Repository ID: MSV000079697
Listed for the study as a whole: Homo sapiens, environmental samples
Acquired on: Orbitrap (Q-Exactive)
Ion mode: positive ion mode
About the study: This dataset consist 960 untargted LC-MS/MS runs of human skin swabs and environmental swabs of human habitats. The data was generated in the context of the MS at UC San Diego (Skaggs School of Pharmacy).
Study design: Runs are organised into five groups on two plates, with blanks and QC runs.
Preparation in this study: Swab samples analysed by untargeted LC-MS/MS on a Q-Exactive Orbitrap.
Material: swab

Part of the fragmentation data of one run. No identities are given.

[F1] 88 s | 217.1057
(83.050, 32)  (86.985, 20)  (87.045, 28)  (89.061, 25)
(95.086, 20)  (101.061, 27)  (111.045, 117)  (129.056, 37)
(129.071, 24)  (147.008, 23)  (155.070, 196)  (157.028, 52)
(158.030, 28)  (173.083, 201)  (176.935, 53)  (191.061, 33)
(193.949, 53)  (194.944, 1000)  (195.947, 107)  (212.955, 48)
(217.105, 556)

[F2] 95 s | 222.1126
(89.061, 225)  (91.056, 155)  (111.082, 64)  (113.965, 75)
(119.051, 400)  (133.088, 60)  (135.046, 141)  (137.965, 89)
(141.961, 67)  (149.026, 317)  (155.977, 604)  (156.985, 201)
(159.971, 140)  (163.042, 212)  (163.078, 190)  (164.081, 65)
(165.057, 69)  (177.057, 62)  (177.959, 386)  (178.126, 328)
(200.976, 480)  (222.117, 1000)

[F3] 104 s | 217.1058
(83.050, 42)  (84.961, 41)  (89.061, 27)  (95.087, 27)
(99.045, 28)  (101.061, 36)  (111.046, 169)  (111.915, 24)
(139.076, 32)  (155.072, 247)  (157.027, 47)  (158.031, 28)
(163.076, 26)  (172.954, 51)  (173.082, 226)  (176.935, 41)
(193.950, 148)  (194.944, 1000)  (195.946, 130)  (212.956, 55)
(217.105, 647)

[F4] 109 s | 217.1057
(81.071, 26)  (83.087, 25)  (84.961, 26)  (101.061, 32)
(111.045, 201)  (123.082, 50)  (129.056, 32)  (133.019, 31)
(155.070, 257)  (157.028, 57)  (172.954, 69)  (173.083, 274)
(174.087, 37)  (176.920, 31)  (176.935, 45)  (191.060, 40)
(194.943, 1000)  (195.946, 130)  (203.145, 35)  (212.955, 43)
(217.105, 697)

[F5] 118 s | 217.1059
(83.050, 38)  (84.961, 39)  (87.045, 40)  (97.102, 55)
(111.046, 302)  (123.082, 45)  (129.055, 67)  (135.081, 41)
(154.944, 37)  (155.070, 342)  (157.028, 46)  (172.954, 153)
(173.081, 338)  (175.928, 37)  (183.103, 52)  (190.967, 55)
(191.062, 38)  (194.944, 925)  (195.945, 132)  (205.053, 35)
(212.956, 47)  (217.105, 1000)

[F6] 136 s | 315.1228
(102.092, 50)  (105.034, 192)  (149.060, 1000)  (150.063, 105)
(232.932, 21)

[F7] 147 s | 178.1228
(88.023, 22)  (91.056, 128)  (119.051, 464)  (120.054, 50)
(121.066, 19)  (133.066, 10)  (147.044, 62)  (155.977, 11)
(161.062, 18)  (161.098, 12)  (172.955, 20)  (178.126, 1000)

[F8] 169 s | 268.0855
(89.061, 33)  (95.087, 22)  (98.986, 26)  (105.034, 116)
(121.102, 21)  (171.034, 34)  (189.044, 49)  (195.125, 22)
(209.051, 30)  (227.059, 428)  (228.066, 31)  (245.046, 47)
(245.069, 1000)  (246.076, 88)  (263.080, 430)

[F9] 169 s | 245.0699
(124.087, 1000)  (227.059, 196)  (245.073, 335)

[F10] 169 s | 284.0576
(89.060, 172)  (90.949, 23)  (133.088, 88)  (187.007, 43)
(225.023, 41)  (239.148, 136)  (243.035, 80)  (245.070, 168)
(261.042, 1000)  (262.024, 21)  (262.045, 140)  (263.082, 37)
(279.055, 35)

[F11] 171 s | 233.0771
(76.972, 62)  (84.960, 332)  (88.023, 96)  (89.864, 47)
(99.987, 768)  (117.998, 513)  (136.008, 100)  (147.827, 39)
(158.929, 87)  (176.940, 179)  (179.109, 54)  (188.968, 307)
(204.935, 84)  (206.982, 267)  (210.952, 87)  (211.987, 169)
(229.996, 94)  (233.077, 1000)

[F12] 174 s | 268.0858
(89.061, 54)  (95.086, 47)  (98.985, 40)  (99.045, 79)
(117.021, 29)  (121.066, 33)  (121.103, 30)  (123.081, 32)
(125.061, 56)  (173.075, 34)  (209.121, 38)  (227.059, 514)
(245.069, 1000)  (246.075, 56)  (263.081, 553)

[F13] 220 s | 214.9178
(81.071, 114)  (84.960, 1000)  (85.029, 87)  (85.066, 96)
(92.054, 210)  (95.087, 354)  (102.971, 102)  (109.103, 102)
(123.082, 88)  (133.103, 90)  (151.076, 83)  (157.026, 629)
(158.930, 507)  (161.134, 122)  (176.148, 192)  (176.938, 964)
(194.951, 265)  (198.053, 578)  (199.055, 114)  (199.099, 98)
(204.936, 775)

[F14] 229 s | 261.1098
(90.977, 317)  (122.082, 60)  (149.025, 173)  (175.029, 49)
(214.216, 603)  (237.760, 51)  (237.911, 85)  (261.114, 1000)

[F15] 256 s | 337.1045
(81.071, 44)  (149.073, 189)  (167.856, 39)  (296.155, 218)
(337.104, 1000)

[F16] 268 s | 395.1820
(89.061, 215)  (133.087, 103)  (212.923, 45)  (250.847, 50)
(395.183, 1000)

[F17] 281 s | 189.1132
(83.087, 40)  (97.103, 41)  (105.965, 380)  (107.062, 682)
(108.065, 59)  (116.967, 74)  (121.967, 92)  (133.102, 54)
(139.984, 208)  (148.089, 868)  (149.026, 258)  (149.062, 229)
(149.954, 62)  (166.983, 45)  (167.058, 53)  (167.965, 87)
(167.980, 410)  (178.075, 43)  (189.116, 1000)

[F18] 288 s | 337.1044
(89.061, 53)  (108.100, 36)  (130.103, 33)  (149.072, 131)
(232.932, 40)  (296.154, 78)  (337.104, 1000)

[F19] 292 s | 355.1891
(89.061, 121)  (90.977, 489)  (125.941, 43)  (133.088, 55)
(158.965, 180)  (161.099, 72)  (163.078, 73)  (164.085, 208)
(191.109, 59)  (193.125, 75)  (213.143, 69)  (220.938, 369)
(249.188, 209)  (257.082, 67)  (281.120, 82)  (283.179, 71)
(285.114, 136)  (288.925, 122)  (299.133, 434)  (300.136, 85)
(308.905, 261)  (355.189, 1000)

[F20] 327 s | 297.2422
(81.070, 843)  (83.086, 556)  (93.070, 221)  (95.086, 1000)
(97.066, 175)  (97.102, 457)  (107.086, 250)  (109.102, 705)
(111.118, 202)  (121.101, 463)  (123.117, 367)  (133.103, 155)
(135.117, 346)  (137.134, 155)  (149.133, 223)  (151.150, 171)
(183.138, 304)  (209.135, 146)  (253.198, 177)  (279.231, 737)
(280.239, 192)  (297.241, 598)

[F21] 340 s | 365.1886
(81.071, 91)  (95.087, 80)  (109.103, 98)  (123.118, 68)
(173.013, 103)  (174.992, 108)  (177.007, 72)  (189.008, 92)
(279.104, 193)  (281.120, 310)  (283.139, 125)  (297.118, 68)
(299.130, 241)  (301.146, 1000)  (302.148, 229)  (303.147, 156)
(303.236, 122)  (319.156, 960)  (320.159, 229)  (321.158, 165)
(337.171, 74)  (339.173, 90)

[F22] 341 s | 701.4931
(89.060, 60)  (90.977, 465)  (95.016, 32)  (133.086, 35)
(147.047, 37)  (327.227, 995)  (328.230, 229)  (351.250, 32)
(373.232, 1000)  (374.236, 254)  (375.240, 24)

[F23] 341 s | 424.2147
(85.102, 27)  (89.060, 128)  (133.087, 56)  (149.025, 42)
(243.070, 34)  (333.150, 62)  (335.166, 373)  (336.170, 103)
(337.182, 1000)  (338.185, 271)  (339.188, 32)  (353.183, 60)
(355.193, 880)  (356.196, 237)  (357.201, 34)  (378.215, 33)

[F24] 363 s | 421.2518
(89.060, 157)  (149.023, 173)  (173.013, 60)  (174.992, 94)
(177.008, 75)  (189.006, 121)  (203.023, 55)  (335.167, 153)
(336.175, 53)  (337.181, 205)  (338.192, 72)  (339.198, 166)
(340.207, 62)  (353.182, 50)  (355.192, 233)  (356.202, 87)
(357.208, 1000)  (358.212, 225)  (359.210, 182)  (375.218, 426)
(376.221, 121)  (377.219, 138)

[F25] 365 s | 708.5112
(89.060, 20)  (327.077, 90)  (328.082, 23)  (383.140, 303)
(384.144, 73)  (439.203, 573)  (440.206, 175)  (495.265, 1000)
(496.269, 395)  (497.272, 51)  (551.328, 517)  (552.331, 217)
(553.332, 27)  (607.391, 480)  (608.394, 267)  (609.398, 43)
(663.453, 423)  (664.456, 254)  (665.460, 48)

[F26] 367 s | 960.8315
(77.007, 216)  (87.045, 203)  (89.060, 789)  (91.059, 62)
(95.016, 1000)  (95.087, 55)  (117.092, 101)  (133.086, 331)
(145.070, 235)  (147.049, 976)  (165.060, 78)  (177.114, 176)
(189.097, 185)  (191.076, 288)  (195.054, 93)  (225.046, 241)
(299.065, 103)  (309.284, 57)  (355.074, 59)  (429.975, 53)
(447.357, 54)  (536.042, 60)

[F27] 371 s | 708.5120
(87.045, 93)  (89.060, 192)  (95.017, 104)  (117.093, 140)
(133.088, 128)  (147.049, 138)  (175.135, 42)  (177.115, 34)
(233.179, 33)  (327.082, 108)  (383.141, 319)  (384.148, 54)
(439.203, 674)  (440.205, 188)  (495.265, 1000)  (496.269, 439)
(551.330, 557)  (552.335, 294)  (607.391, 572)  (608.395, 302)
(663.453, 493)  (664.457, 292)

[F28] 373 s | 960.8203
(77.007, 172)  (81.071, 54)  (87.045, 233)  (89.061, 585)
(91.059, 47)  (95.016, 759)  (121.033, 167)  (133.086, 307)
(145.070, 228)  (147.047, 1000)  (165.060, 84)  (169.036, 55)
(177.114, 65)  (189.096, 84)  (191.076, 246)  (195.051, 57)
(225.046, 160)  (235.102, 62)  (299.065, 200)  (300.067, 46)
(309.282, 67)  (356.078, 48)

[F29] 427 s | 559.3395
(95.050, 46)  (101.072, 26)  (127.021, 40)  (128.925, 53)
(149.098, 38)  (183.087, 26)  (188.977, 39)  (204.954, 61)
(222.944, 32)  (222.965, 626)  (223.967, 51)  (224.964, 45)
(261.021, 31)  (278.984, 30)  (279.027, 1000)  (280.030, 146)
(281.023, 87)  (335.090, 175)  (336.099, 33)  (447.353, 21)

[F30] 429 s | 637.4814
(177.130, 163)  (191.108, 50)  (219.105, 133)  (233.190, 555)
(234.196, 111)  (237.114, 90)  (273.188, 51)  (283.265, 48)
(293.157, 82)  (295.169, 286)  (349.222, 206)  (377.216, 122)
(395.229, 131)  (405.302, 125)  (433.280, 132)  (451.294, 123)
(563.410, 219)  (564.424, 120)  (591.483, 59)  (619.472, 1000)
(620.474, 632)  (621.488, 124)

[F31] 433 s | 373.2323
(80.949, 46)  (85.077, 30)  (89.061, 37)  (90.977, 487)
(113.992, 32)  (224.092, 34)  (327.193, 53)  (327.227, 1000)
(328.236, 204)  (373.237, 207)

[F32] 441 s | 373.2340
(89.061, 35)  (90.978, 593)  (91.077, 29)  (96.058, 27)
(100.872, 29)  (133.087, 35)  (327.193, 66)  (327.227, 1000)
(328.236, 210)  (373.238, 263)

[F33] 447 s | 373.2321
(89.061, 34)  (90.977, 708)  (109.103, 43)  (304.704, 47)
(327.227, 1000)  (328.232, 260)  (373.236, 292)

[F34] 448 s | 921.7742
(81.071, 528)  (83.087, 365)  (89.061, 507)  (90.978, 273)
(93.071, 356)  (95.017, 1000)  (95.087, 554)  (109.102, 436)
(115.077, 277)  (133.088, 258)  (147.048, 561)  (321.243, 306)
(406.033, 300)  (601.523, 335)  (641.517, 265)  (703.131, 297)

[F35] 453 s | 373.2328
(90.977, 671)  (95.087, 41)  (97.902, 28)  (127.117, 27)
(145.890, 31)  (236.910, 33)  (286.301, 36)  (327.227, 1000)
(328.230, 282)  (373.238, 216)

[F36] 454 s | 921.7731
(81.071, 1000)  (83.087, 456)  (87.045, 291)  (89.061, 577)
(95.017, 382)  (135.118, 249)  (147.048, 350)  (163.139, 248)
(242.254, 257)  (244.793, 226)  (309.283, 414)  (319.226, 463)
(320.231, 327)  (321.244, 938)  (376.103, 255)  (639.508, 463)
(641.519, 417)  (812.271, 304)  (823.872, 312)

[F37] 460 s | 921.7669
(79.055, 265)  (81.071, 876)  (83.087, 256)  (87.045, 532)
(89.061, 542)  (95.017, 517)  (95.087, 556)  (109.102, 559)
(133.087, 350)  (147.049, 1000)  (175.135, 361)  (309.283, 359)
(310.287, 466)  (321.243, 463)  (380.670, 271)  (639.498, 601)
(641.518, 531)  (699.941, 327)

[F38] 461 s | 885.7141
(81.071, 89)  (83.087, 91)  (89.061, 82)  (95.086, 136)
(109.103, 107)  (147.049, 97)  (207.100, 190)  (335.226, 98)
(461.362, 171)  (499.339, 146)  (501.355, 139)  (629.480, 119)
(755.578, 1000)  (756.582, 494)  (757.602, 89)  (783.607, 269)
(784.614, 157)  (797.627, 400)  (798.631, 277)  (867.703, 307)
(868.707, 220)  (885.713, 563)

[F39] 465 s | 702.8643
(90.977, 413)  (158.964, 518)  (226.951, 1000)  (227.955, 39)
(294.938, 64)  (362.926, 185)  (430.913, 55)

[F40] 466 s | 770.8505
(90.977, 358)  (158.964, 473)  (226.951, 1000)  (227.955, 40)
(294.938, 61)  (362.926, 223)  (430.914, 114)

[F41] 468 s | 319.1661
(80.949, 8)  (90.978, 30)  (110.960, 7)  (113.965, 8)
(149.073, 34)  (184.864, 10)  (184.889, 240)  (198.857, 8)
(213.117, 11)  (216.853, 40)  (234.864, 51)  (237.116, 11)
(238.114, 7)  (244.863, 17)  (252.880, 35)  (254.847, 10)
(256.844, 69)  (272.859, 42)  (273.865, 9)  (274.854, 247)
(319.166, 1000)

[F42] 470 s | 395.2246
(89.061, 48)  (124.089, 125)  (148.089, 54)  (189.115, 51)
(220.909, 48)  (226.896, 50)  (228.894, 117)  (231.127, 116)
(236.882, 126)  (238.852, 51)  (238.873, 397)  (248.904, 127)
(254.889, 234)  (255.891, 112)  (256.884, 1000)  (266.915, 102)
(271.169, 95)  (272.155, 142)  (296.155, 113)  (332.859, 184)
(338.167, 148)  (350.870, 474)
